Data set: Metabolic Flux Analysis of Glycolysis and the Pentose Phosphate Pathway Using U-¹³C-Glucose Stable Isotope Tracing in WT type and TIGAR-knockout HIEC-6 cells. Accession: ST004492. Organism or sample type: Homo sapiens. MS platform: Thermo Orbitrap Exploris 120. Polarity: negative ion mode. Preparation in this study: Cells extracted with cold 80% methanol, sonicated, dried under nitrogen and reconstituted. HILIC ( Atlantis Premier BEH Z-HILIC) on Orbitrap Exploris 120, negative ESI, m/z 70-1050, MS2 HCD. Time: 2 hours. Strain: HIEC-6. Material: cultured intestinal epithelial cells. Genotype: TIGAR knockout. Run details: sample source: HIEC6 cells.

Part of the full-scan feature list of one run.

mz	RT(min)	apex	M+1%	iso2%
554.0403	4.12	1.4e6	-	-
938.0817	4.12	1.3e6	-	-
1045.0541	4.12	6.2e5	-	-
202.0743	4.12	1.5e6	-	-
387.0133	4.12	1.4e6	-	-
973.5291	4.12	9.9e5	-	-
551.0041	4.13	1.5e6	-	-
1020.0841	4.13	8.9e5	-	-
96.7570	4.13	6.9e5	-	-
562.0040	4.13	6.0e5	-	-
97.6723	4.13	1.7e6	-	-
223.0127	4.13	1.0e6	-	-
308.0308	4.13	8.1e5	-	-
446.9817	4.14	6.9e5	-	-
607.0953	4.15	9.1e5	-	-
114.9493	4.15	7.1e5	-	-
986.0117	4.15	1.3e6	-	-
591.0246	4.15	6.7e5	-	-
551.0603	4.15	1.7e6	-	-
509.0216	4.15	1.3e6	-	-
904.0085	4.15	9.7e5	-	-
142.0230	4.16	5.5e5	-	-
480.0008	4.16	8.9e5	-	-
891.0249	4.16	8.4e5	93	-
1026.0090	4.17	5.7e5	-	-
692.9911	4.17	5.1e5	-	-
76.2561	4.18	5.6e5	-	-
932.0267	4.19	1.2e6	-	-
1014.5308	4.19	1.1e6	-	-
427.0187	4.19	9.8e5	-	-
305.0385	4.19	9.1e5	-	-
364.9787	4.19	7.0e5	-	-
387.0476	4.19	7.0e5	-	-
469.0120	4.19	7.7e5	-	-
528.9847	4.19	6.8e5	-	-
305.0121	4.20	1.3e6	-	-
345.0155	4.20	9.3e5	-	-
447.0348	4.20	4.8e5	-	-
492.9903	4.20	1.1e6	-	-
850.0235	4.20	5.9e5	-	-
726.9934	4.20	5.0e5	-	-
472.0369	4.20	5.6e5	-	-
159.9392	4.20	5.4e5	-	-
283.0286	4.20	4.4e5	-	-
97.7837	4.20	2.8e5	-	-
387.0424	4.21	1.2e6	-	-
974.0299	4.21	5.2e5	-	-
308.0306	4.21	3.0e5	-	-
985.5099	4.22	5.5e5	-	-
1026.0088	4.22	1.1e6	-	-
387.0132	4.22	8.5e5	-	-
551.0043	4.22	6.9e5	-	-
895.0187	4.22	4.0e5	-	-
120.0316	4.22	3.5e5	-	-
108.0125	4.23	9.0e5	-	-
76.2561	4.23	4.0e5	-	-
518.0276	4.23	8.4e5	-	-
436.0248	4.23	6.0e5	-	-
190.0155	4.24	7.6e5	-	-
682.0336	4.24	5.7e5	-	-
354.0216	4.24	5.3e5	-	-
850.0228	4.24	3.5e5	-	-
387.0431	4.24	7.5e5	-	-
600.0311	4.24	6.8e5	-	-
365.0633	4.24	2.9e5	-	-
305.0344	4.25	8.4e5	-	-
726.9940	4.25	5.1e5	-	-
693.0761	4.25	3.6e5	-	-
646.9885	4.25	2.9e5	-	-
808.9972	4.25	2.7e5	-	-
673.0279	4.25	2.6e5	-	-
308.0308	4.25	2.2e5	-	-
563.9858	4.25	1.5e6	-	-
649.0093	4.25	1.1e6	-	-
398.9819	4.25	9.8e5	-	-
862.0037	4.25	8.5e5	21	-
410.9872	4.25	1.2e6	-	-
731.0123	4.25	9.4e5	-	-
944.0070	4.25	9.1e5	70	-
482.9871	4.25	8.3e5	32	-
750.9802	4.25	5.1e5	-	-
235.9787	4.25	2.3e5	-	-
567.0063	4.26	9.8e5	-	-
562.9879	4.26	9.0e5	-	-
644.9909	4.26	6.6e5	-	-
283.0286	4.26	5.3e5	-	-
1008.9694	4.26	4.4e5	-	-
903.5066	4.26	4.4e5	-	-
528.9843	4.26	3.5e5	-	-
862.5057	4.26	3.4e5	54	-
645.9888	4.26	1.2e6	-	-
727.9922	4.26	8.5e5	34	-
832.9834	4.26	6.3e5	-	-
482.9798	4.26	6.0e5	-	-
575.9969	4.26	4.8e5	-	-
780.0010	4.26	4.7e5	-	-
1037.9903	4.26	2.8e5	-	-
529.0696	4.26	2.8e5	-	-
783.0259	4.26	2.6e5	-	-
915.9602	4.27	2.6e5	-	-
873.9843	4.27	5.1e5	55	-
955.9875	4.27	4.6e5	-	-
833.4850	4.27	2.8e5	-	-
317.9767	4.28	1.7e6	-	-
316.9788	4.28	6.8e5	-	-
914.9859	4.28	4.2e5	-	-
996.9893	4.28	3.9e5	-	-
833.9572	4.28	2.9e5	-	-
328.9844	4.28	2.5e5	-	-
120.0316	4.28	2.5e5	-	-
732.0158	4.28	2.4e5	-	-
463.0124	4.28	2.2e5	-	-
218.9583	4.29	3.7e5	-	-
850.0229	4.29	2.5e5	-	-
937.0014	4.29	2.2e5	-	-
365.1351	4.29	1.9e5	-	-
659.0015	4.29	1.7e5	-	-
792.4830	4.29	3.5e5	-	-
401.1300	4.29	2.2e5	-	-
920.5475	4.29	1.9e5	-	-
483.1331	4.30	4.7e5	-	-
791.9817	4.30	5.1e5	-	-
179.0561	4.30	3.2e5	-	-
587.1180	4.30	2.2e5	-	-
318.9799	4.30	2.0e5	-	-
505.1150	4.31	5.1e5	-	-
775.0791	4.31	2.0e5	-	-
299.0060	4.31	1.7e5	-	-
343.1137	4.31	2.7e5	-	-
641.0900	4.31	2.1e5	-	-
236.9769	4.32	5.3e5	-	-
551.0599	4.32	2.2e5	-	-
672.9705	4.32	1.9e5	-	-
926.9667	4.32	6.2e5	-	-
238.9688	4.32	3.1e5	-	-
977.0207	4.32	2.5e5	-	-
116.0717	4.32	2.3e5	-	-
762.0212	4.32	1.8e5	-	-
967.9677	4.33	3.0e5	-	-
738.0602	4.34	1.1e6	29	-
217.0030	4.34	5.5e5	-	-
902.0661	4.34	4.4e5	-	-
984.0691	4.34	3.0e5	-	-
885.9651	4.34	2.8e5	-	-
844.9637	4.34	2.7e5	27	-
803.9621	4.34	2.1e5	-	-
668.9520	4.34	2.0e5	-	-
112.9225	4.34	1.8e5	-	-
656.0571	4.34	1.2e6	-	-
158.9391	4.34	1.1e6	-	-
820.0633	4.34	8.8e5	25	-
574.0540	4.35	1.3e6	-	-
410.0479	4.35	1.3e6	13	-
191.9838	4.35	6.8e5	-	-
844.0242	4.35	1.9e5	-	-
750.9557	4.35	1.8e5	-	-
492.0510	4.35	1.8e6	14	-
778.9919	4.35	2.4e5	-	-
201.0255	4.36	9.6e5	18	-
328.0449	4.36	7.0e5	14	-
134.0472	4.36	3.0e5	-	-
657.0603	4.36	2.5e5	-	-
751.9536	4.36	2.4e5	-	-
305.0117	4.36	2.2e5	-	-
390.0006	4.36	1.9e5	-	-
839.4601	4.36	1.7e5	58	-
575.0574	4.36	2.8e5	-	-
99.0063	4.37	2.5e5	-	-
141.0207	4.37	5.3e5	-	-
351.0666	4.37	4.9e5	-	-
305.0789	4.38	7.5e5	-	-
100.0404	4.38	5.2e5	-	-
225.9945	4.38	1.9e5	-	-
762.9607	4.38	1.8e5	-	-
143.9914	4.38	4.6e5	-	-
335.1477	4.39	2.3e5	-	-
433.1940	4.39	1.8e5	-	-
85.0295	4.39	1.8e5	-	-
236.9712	4.39	1.6e6	-	-
74.0247	4.39	6.3e5	-	-
190.9860	4.39	2.4e5	-	-
194.9058	4.40	6.8e5	-	-
249.0163	4.40	6.4e5	8	-
246.1095	4.40	2.7e5	-	-
161.0455	4.40	1.7e5	-	-
119.0170	4.41	1.0e6	-	-
290.0882	4.41	2.5e5	-	-
82.9541	4.41	2.5e5	-	-
208.1190	4.41	3.4e5	-	-
154.9473	4.43	2.8e5	-	-
614.9860	4.43	1.7e5	-	-
117.9287	4.43	5.3e5	-	-
156.0278	4.44	1.3e6	-	-
154.9473	4.44	6.4e5	-	-
85.0043	4.44	4.4e5	-	-
754.0103	4.45	2.6e5	-	-
836.0136	4.45	1.7e5	-	-
164.0387	4.45	1.6e6	-	-
223.0283	4.45	6.4e5	-	-
88.0404	4.45	5.8e5	-	-
